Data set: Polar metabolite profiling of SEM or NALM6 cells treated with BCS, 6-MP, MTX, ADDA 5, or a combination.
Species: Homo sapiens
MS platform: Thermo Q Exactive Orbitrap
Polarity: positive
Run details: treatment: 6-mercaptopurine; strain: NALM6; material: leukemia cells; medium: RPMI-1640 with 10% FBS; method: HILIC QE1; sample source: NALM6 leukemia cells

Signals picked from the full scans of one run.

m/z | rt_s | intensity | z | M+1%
121.084 | 228 | 4.0e5 | - | -
146.117 | 228 | 2.0e5 | - | -
124.103 | 228 | 1.7e5 | - | -
124.063 | 228 | 1.6e5 | - | -
137.058 | 228 | 1.5e5 | - | -
297.134 | 228 | 1.4e5 | - | -
112.075 | 228 | 1.2e5 | - | -
86.060 | 230 | 4.2e5 | - | -
281.098 | 230 | 1.7e5 | - | -
152.107 | 230 | 1.5e5 | - | -
146.044 | 230 | 1.3e5 | - | -
221.091 | 230 | 7.9e4 | - | -
126.100 | 231 | 6.0e5 | - | -
130.049 | 231 | 4.8e5 | - | -
128.101 | 231 | 4.2e5 | - | -
118.065 | 231 | 2.1e5 | - | -
103.054 | 231 | 2.0e5 | - | -
124.072 | 231 | 1.3e5 | - | -
238.089 | 231 | 1.2e5 | - | -
445.176 | 231 | 1.1e5 | - | -
124.105 | 231 | 9.3e4 | - | -
287.123 | 233 | 4.8e5 | - | -
111.081 | 233 | 3.6e5 | - | -
187.071 | 233 | 3.5e5 | - | -
373.123 | 233 | 3.0e5 | - | -
146.081 | 233 | 2.8e5 | - | -
243.023 | 233 | 1.6e5 | - | -
276.071 | 233 | 1.1e5 | - | -
167.089 | 234 | 5.2e5 | - | -
369.092 | 234 | 1.2e5 | - | -
452.021 | 234 | 1.2e5 | - | -
290.240 | 234 | 1.2e5 | - | -
150.102 | 234 | 1.1e5 | - | -
199.079 | 234 | 1.1e5 | - | -
91.724 | 234 | 7.8e4 | - | -
811.974 | 236 | 7.1e5 | - | -
537.191 | 236 | 1.3e5 | - | -
149.059 | 236 | 1.2e5 | - | -
140.070 | 236 | 1.1e5 | - | -
239.138 | 236 | 1.1e5 | - | -
628.993 | 236 | 1.0e5 | - | -
89.997 | 236 | 9.0e4 | - | -
127.038 | 236 | 9.0e4 | - | -
794.603 | 236 | 7.6e4 | - | -
338.156 | 236 | 7.5e4 | - | -
162.054 | 238 | 6.8e5 | - | -
272.076 | 238 | 2.0e5 | - | -
255.097 | 238 | 1.7e5 | - | -
345.128 | 238 | 1.0e5 | - | -
147.080 | 238 | 9.3e4 | - | -
813.616 | 238 | 9.1e4 | - | -
356.108 | 238 | 8.2e4 | - | -
192.086 | 239 | 6.0e5 | - | -
150.127 | 239 | 1.0e5 | - | -
134.060 | 239 | 9.9e4 | - | -
334.112 | 241 | 1.5e5 | - | -
338.097 | 241 | 9.6e4 | - | -
384.085 | 241 | 8.2e4 | - | -
123.100 | 242 | 9.2e4 | - | -
169.097 | 244 | 7.8e4 | - | -
296.123 | 244 | 5.5e4 | - | -
273.119 | 245 | 4.4e5 | - | -
219.056 | 245 | 1.6e5 | - | -
113.034 | 245 | 1.3e5 | - | -
233.113 | 245 | 9.6e4 | - | -
163.058 | 245 | 7.8e4 | - | -
291.118 | 247 | 4.2e5 | - | -
254.124 | 247 | 1.5e5 | - | -
187.107 | 247 | 1.3e5 | - | -
229.199 | 247 | 1.2e5 | - | -
165.065 | 249 | 5.4e5 | - | -
237.163 | 249 | 1.0e5 | - | -
442.036 | 249 | 9.7e4 | - | -
172.071 | 249 | 8.6e4 | - | -
202.084 | 249 | 8.6e4 | - | -
185.055 | 250 | 2.6e5 | - | -
381.170 | 250 | 9.7e4 | - | -
271.038 | 252 | 3.4e5 | - | -
226.070 | 252 | 1.8e5 | - | -
224.103 | 252 | 9.0e4 | - | -
199.144 | 252 | 7.7e4 | - | -
365.997 | 253 | 5.9e5 | - | -
244.081 | 253 | 3.7e5 | - | -
124.124 | 253 | 3.5e5 | - | -
201.077 | 253 | 9.3e4 | - | -
239.011 | 253 | 8.7e4 | - | -
147.091 | 253 | 8.3e4 | - | -
299.087 | 253 | 5.6e4 | - | -
544.031 | 255 | 1.2e5 | - | -
189.087 | 255 | 9.4e4 | - | -
89.995 | 255 | 6.4e4 | - | -
124.050 | 257 | 4.2e5 | - | -
95.024 | 257 | 1.3e5 | - | -
491.983 | 257 | 1.1e5 | - | -
338.097 | 257 | 7.6e4 | - | -
109.076 | 257 | 7.0e4 | - | -
124.076 | 258 | 2.4e5 | - | -
124.102 | 258 | 1.5e5 | - | -
96.055 | 258 | 7.1e4 | - | -
124.063 | 260 | 6.0e5 | - | -
202.094 | 260 | 3.1e5 | - | -
812.976 | 260 | 2.7e5 | - | -
204.122 | 260 | 2.4e5 | - | -
158.044 | 260 | 2.0e5 | - | -
98.072 | 260 | 1.7e5 | - | -
142.062 | 260 | 1.2e5 | - | -
89.997 | 260 | 1.0e5 | - | -
150.102 | 260 | 8.4e4 | - | -
237.086 | 260 | 6.3e4 | - | -
122.060 | 261 | 7.1e5 | - | -
186.072 | 261 | 5.1e5 | - | -
186.067 | 261 | 2.3e5 | - | -
186.084 | 261 | 1.9e5 | - | -
330.081 | 261 | 1.4e5 | - | -
378.075 | 261 | 1.3e5 | - | -
109.052 | 261 | 1.1e5 | - | -
304.102 | 261 | 7.9e4 | - | -
382.015 | 261 | 6.8e4 | - | -
194.044 | 261 | 5.2e4 | - | -
212.072 | 263 | 1.1e5 | - | -
228.232 | 263 | 1.1e5 | - | -
316.102 | 263 | 9.7e4 | - | -
234.060 | 263 | 7.8e4 | - | -
274.103 | 265 | 1.7e5 | - | -
270.315 | 265 | 1.6e5 | - | -
121.069 | 265 | 9.4e4 | - | -
174.089 | 265 | 8.9e4 | - | -
251.185 | 265 | 8.2e4 | - | -
420.318 | 265 | 6.6e4 | - | -
202.071 | 266 | 7.6e5 | 1 | 10
138.122 | 266 | 1.0e5 | - | -
200.055 | 266 | 9.4e4 | - | -
186.087 | 266 | 7.7e4 | - | -
150.026 | 266 | 6.8e4 | - | -
148.087 | 268 | 2.4e5 | - | -
206.066 | 268 | 1.5e5 | - | -
182.044 | 268 | 1.1e5 | - | -
175.071 | 268 | 8.5e4 | - | -
142.086 | 268 | 7.9e4 | - | -
133.105 | 269 | 7.1e5 | - | -
205.090 | 269 | 3.4e5 | - | -
138.115 | 269 | 3.3e5 | - | -
146.980 | 269 | 2.2e5 | - | -
160.060 | 269 | 1.2e5 | - | -
156.084 | 269 | 1.1e5 | - | -
124.105 | 269 | 9.2e4 | - | -
292.113 | 269 | 8.6e4 | - | -
227.077 | 269 | 6.9e4 | - | -
198.185 | 273 | 9.4e4 | - | -
124.111 | 273 | 6.4e4 | - | -
227.183 | 273 | 6.3e4 | - | -
352.018 | 276 | 5.0e5 | - | -
760.960 | 276 | 3.8e5 | - | -
191.027 | 276 | 3.7e5 | - | -
238.082 | 276 | 2.4e5 | - | -
187.180 | 276 | 2.1e5 | - | -
338.018 | 276 | 2.0e5 | - | -
413.976 | 276 | 1.8e5 | - | -
266.088 | 276 | 1.6e5 | - | -
286.139 | 276 | 1.3e5 | - | -
154.097 | 276 | 1.0e5 | - | -
144.982 | 277 | 4.2e5 | - | -
537.191 | 277 | 9.3e4 | - | -
108.044 | 277 | 7.5e4 | - | -
813.974 | 277 | 7.3e4 | - | -
91.724 | 277 | 5.9e4 | - | -
532.011 | 279 | 4.7e5 | - | -
350.080 | 279 | 9.5e4 | - | -
172.141 | 279 | 8.2e4 | - | -
98.073 | 281 | 1.7e5 | - | -
158.190 | 281 | 8.9e4 | - | -
378.968 | 282 | 7.5e5 | - | -
136.039 | 282 | 6.7e5 | - | -
139.050 | 282 | 6.4e5 | - | -
153.042 | 282 | 5.5e5 | - | -
377.984 | 282 | 5.4e5 | - | -
628.993 | 282 | 4.6e5 | - | -
581.009 | 282 | 4.5e5 | - | -
167.045 | 282 | 4.4e5 | - | -
335.015 | 282 | 4.3e5 | - | -
199.983 | 282 | 4.0e5 | - | -
147.055 | 282 | 4.0e5 | - | -
148.087 | 282 | 3.7e5 | - | -
200.001 | 282 | 3.3e5 | - | -
118.065 | 282 | 3.1e5 | - | -
241.064 | 282 | 2.3e5 | - | -
152.016 | 282 | 2.0e5 | - | -
133.076 | 282 | 1.9e5 | - | -
323.015 | 282 | 1.7e5 | - | -
181.990 | 282 | 1.6e5 | - | -
97.076 | 282 | 1.5e5 | - | -
148.050 | 282 | 1.4e5 | - | -
150.066 | 282 | 1.4e5 | - | -
307.991 | 282 | 1.1e5 | - | -
351.010 | 284 | 5.2e5 | - | -
184.073 | 284 | 4.8e5 | - | -
163.050 | 284 | 3.9e5 | - | -
154.061 | 284 | 3.2e5 | - | -
181.060 | 284 | 2.5e5 | - | -
453.016 | 284 | 1.5e5 | - | -
179.045 | 284 | 1.5e5 | - | -
191.081 | 284 | 1.4e5 | - | -
161.071 | 284 | 1.1e5 | - | -
209.055 | 284 | 9.9e4 | - | -
332.097 | 285 | 4.4e5 | - | -
127.050 | 285 | 3.3e5 | - | -
188.055 | 285 | 3.3e5 | - | -
162.076 | 285 | 2.2e5 | - | -
273.107 | 285 | 1.5e5 | - | -
272.076 | 285 | 9.5e4 | - | -
223.071 | 285 | 9.5e4 | - | -
200.055 | 285 | 9.2e4 | - | -
385.069 | 287 | 6.4e5 | - | -
384.085 | 287 | 5.7e5 | - | -
348.064 | 287 | 4.2e5 | - | -
341.097 | 287 | 4.2e5 | - | -
323.087 | 287 | 3.5e5 | - | -
522.080 | 287 | 3.5e5 | - | -
345.086 | 287 | 3.0e5 | - | -
272.087 | 287 | 3.0e5 | - | -
269.076 | 287 | 2.9e5 | - | -
387.103 | 287 | 2.9e5 | - | -
398.977 | 287 | 2.2e5 | - | -
242.065 | 287 | 1.9e5 | - | -
561.073 | 287 | 1.7e5 | - | -
356.108 | 287 | 1.6e5 | - | -
217.097 | 287 | 1.4e5 | - | -
289.102 | 287 | 1.1e5 | - | -
276.071 | 287 | 1.1e5 | - | -
358.124 | 288 | 4.7e5 | - | -
215.066 | 288 | 4.2e5 | - | -
317.097 | 288 | 2.4e5 | - | -
299.123 | 288 | 2.4e5 | - | -
286.103 | 288 | 2.3e5 | - | -
285.107 | 288 | 2.2e5 | - | -
89.071 | 288 | 2.1e5 | - | -
233.113 | 288 | 1.8e5 | - | -
454.054 | 288 | 1.7e5 | - | -
371.108 | 288 | 1.4e5 | - | -
394.070 | 288 | 1.3e5 | - | -
399.102 | 288 | 1.1e5 | - | -
200.183 | 288 | 1.0e5 | - | -
299.087 | 288 | 7.9e4 | - | -
228.134 | 288 | 7.7e4 | - | -
301.048 | 290 | 6.0e5 | - | -
165.113 | 290 | 1.9e5 | - | -
233.065 | 290 | 1.3e5 | - | -
502.242 | 290 | 1.1e5 | - | -
170.044 | 290 | 1.1e5 | - | -
226.070 | 290 | 1.1e5 | - | -
329.097 | 290 | 9.9e4 | - | -
156.029 | 290 | 9.7e4 | - | -
234.148 | 290 | 9.5e4 | - | -
260.123 | 290 | 9.3e4 | - | -
256.081 | 290 | 8.8e4 | - | -
140.034 | 292 | 3.6e5 | - | -
200.103 | 292 | 1.5e5 | - | -
314.134 | 292 | 1.3e5 | - | -
181.097 | 292 | 1.2e5 | - | -
196.108 | 292 | 1.0e5 | - | -
144.081 | 292 | 7.7e4 | - | -
612.999 | 293 | 6.8e5 | - | -
319.020 | 293 | 6.6e5 | - | -
565.998 | 293 | 6.5e5 | - | -
184.006 | 293 | 6.2e5 | - | -
304.051 | 293 | 5.4e5 | - | -
245.065 | 293 | 5.3e5 | - | -
107.060 | 293 | 5.3e5 | - | -
460.041 | 293 | 4.7e5 | - | -
532.011 | 293 | 3.7e5 | - | -
434.934 | 293 | 3.7e5 | - | -
581.009 | 293 | 3.5e5 | - | -
348.994 | 293 | 3.0e5 | - | -
325.102 | 293 | 2.7e5 | - | -
80.049 | 293 | 2.0e5 | - | -
378.075 | 293 | 1.6e5 | - | -
166.071 | 293 | 1.5e5 | - | -
317.133 | 293 | 1.5e5 | - | -
98.047 | 293 | 1.4e5 | - | -
97.063 | 293 | 1.4e5 | - | -
286.091 | 293 | 1.4e5 | - | -
105.044 | 293 | 1.2e5 | - | -
209.092 | 293 | 1.2e5 | - | -
420.956 | 293 | 1.1e5 | - | -
269.112 | 293 | 1.1e5 | - | -
359.126 | 293 | 8.9e4 | - | -
263.076 | 295 | 6.8e5 | 1 | 13
788.614 | 295 | 5.7e5 | - | -
227.102 | 295 | 3.5e5 | - | -
746.603 | 295 | 2.8e5 | 1 | 35
358.367 | 295 | 2.8e5 | - | -
361.123 | 295 | 2.6e5 | - | -
124.097 | 295 | 2.4e5 | - | -
277.102 | 295 | 2.4e5 | - | -
396.198 | 295 | 2.2e5 | - | -
811.601 | 295 | 2.1e5 | 1 | 66
369.092 | 295 | 1.8e5 | - | -
379.046 | 295 | 1.8e5 | - | -
403.118 | 295 | 1.7e5 | - | -
461.206 | 295 | 1.7e5 | - | -
297.134 | 295 | 1.6e5 | - | -
98.074 | 295 | 1.6e5 | - | -
718.572 | 295 | 1.5e5 | - | -
437.079 | 295 | 1.3e5 | - | -
419.112 | 295 | 1.3e5 | - | -
381.170 | 295 | 1.2e5 | - | -
215.055 | 295 | 1.2e5 | - | -
251.102 | 295 | 1.2e5 | - | -
274.091 | 295 | 1.2e5 | - | -
242.113 | 295 | 9.5e4 | - | -
786.599 | 296 | 7.2e5 | - | -
133.031 | 296 | 6.4e5 | - | -
331.113 | 296 | 3.6e5 | - | -
768.551 | 296 | 2.0e5 | - | -
290.086 | 296 | 1.6e5 | - | -
228.097 | 296 | 1.6e5 | - | -
352.320 | 296 | 1.6e5 | - | -
703.573 | 296 | 1.5e5 | - | -
782.567 | 296 | 1.5e5 | - | -
759.570 | 296 | 1.4e5 | - | -
362.156 | 296 | 1.3e5 | - | -
663.451 | 296 | 1.3e5 | - | -
283.038 | 296 | 1.2e5 | - | -
109.063 | 298 | 5.0e5 | - | -
155.068 | 298 | 3.1e5 | - | -
217.082 | 298 | 2.9e5 | - | -
244.092 | 298 | 2.7e5 | - | -
190.071 | 298 | 2.6e5 | - | -
104.053 | 298 | 2.4e5 | - | -
163.071 | 298 | 1.9e5 | - | -
270.315 | 298 | 1.5e5 | - | -
784.581 | 298 | 1.5e5 | - | -
267.083 | 298 | 1.4e5 | - | -
720.587 | 298 | 1.4e5 | - | -
159.048 | 298 | 1.1e5 | - | -
112.075 | 298 | 1.1e5 | - | -
304.102 | 298 | 1.1e5 | - | -
808.583 | 298 | 1.0e5 | - | -
421.334 | 298 | 9.9e4 | - | -
296.123 | 298 | 9.3e4 | - | -
316.102 | 298 | 9.0e4 | - | -
768.586 | 298 | 8.1e4 | - | -
86.060 | 300 | 4.4e5 | - | -
328.109 | 300 | 1.8e5 | - | -
354.227 | 300 | 1.1e5 | - | -
157.133 | 300 | 9.5e4 | - | -
283.078 | 301 | 1.6e5 | - | -
333.128 | 301 | 1.0e5 | - | -
113.034 | 301 | 9.9e4 | - | -
356.167 | 301 | 9.8e4 | - | -
290.240 | 301 | 9.5e4 | - | -
330.336 | 301 | 8.3e4 | - | -
216.133 | 303 | 6.7e5 | - | -
158.067 | 303 | 3.6e5 | - | -
251.095 | 303 | 3.1e5 | - | -
152.034 | 303 | 2.9e5 | - | -
215.074 | 303 | 2.8e5 | - | -
121.063 | 303 | 2.1e5 | - | -
199.079 | 303 | 1.6e5 | - | -
146.060 | 303 | 1.5e5 | - | -
253.079 | 303 | 1.4e5 | - | -
156.077 | 303 | 1.4e5 | - | -
303.118 | 303 | 9.9e4 | - | -
198.104 | 303 | 8.9e4 | - | -
173.055 | 304 | 4.2e5 | - | -
178.049 | 304 | 2.8e5 | - | -
172.067 | 304 | 2.3e5 | - | -
264.107 | 304 | 1.9e5 | - | -
146.081 | 304 | 1.4e5 | - | -
140.044 | 304 | 1.3e5 | - | -
237.163 | 304 | 1.1e5 | - | -
238.089 | 304 | 9.6e4 | - | -
109.052 | 304 | 8.1e4 | - | -
239.011 | 304 | 7.9e4 | - | -
428.384 | 306 | 1.1e5 | - | -
152.070 | 306 | 1.1e5 | - | -
179.045 | 306 | 9.1e4 | - | -
305.133 | 306 | 8.8e4 | - | -
461.357 | 308 | 2.1e5 | - | -
131.081 | 308 | 1.8e5 | - | -
239.148 | 308 | 1.6e5 | - | -
202.082 | 308 | 1.2e5 | - | -
138.076 | 308 | 8.2e4 | - | -
130.061 | 309 | 2.6e5 | - | -
160.060 | 309 | 2.5e5 | - | -
119.081 | 309 | 2.2e5 | - | -
216.075 | 309 | 1.8e5 | - | -
242.082 | 309 | 1.7e5 | - | -
320.060 | 309 | 1.1e5 | - | -
304.050 | 311 | 4.5e5 | - | -
364.989 | 311 | 4.0e5 | - | -
148.050 | 311 | 8.5e4 | - | -
120.081 | 311 | 7.5e4 | - | -
124.095 | 312 | 4.0e5 | - | -
506.256 | 312 | 2.9e5 | - | -
96.068 | 312 | 2.3e5 | - | -
98.074 | 312 | 1.8e5 | - | -
341.047 | 312 | 1.5e5 | - | -
837.916 | 312 | 1.3e5 | - | -
82.048 | 312 | 1.0e5 | - | -
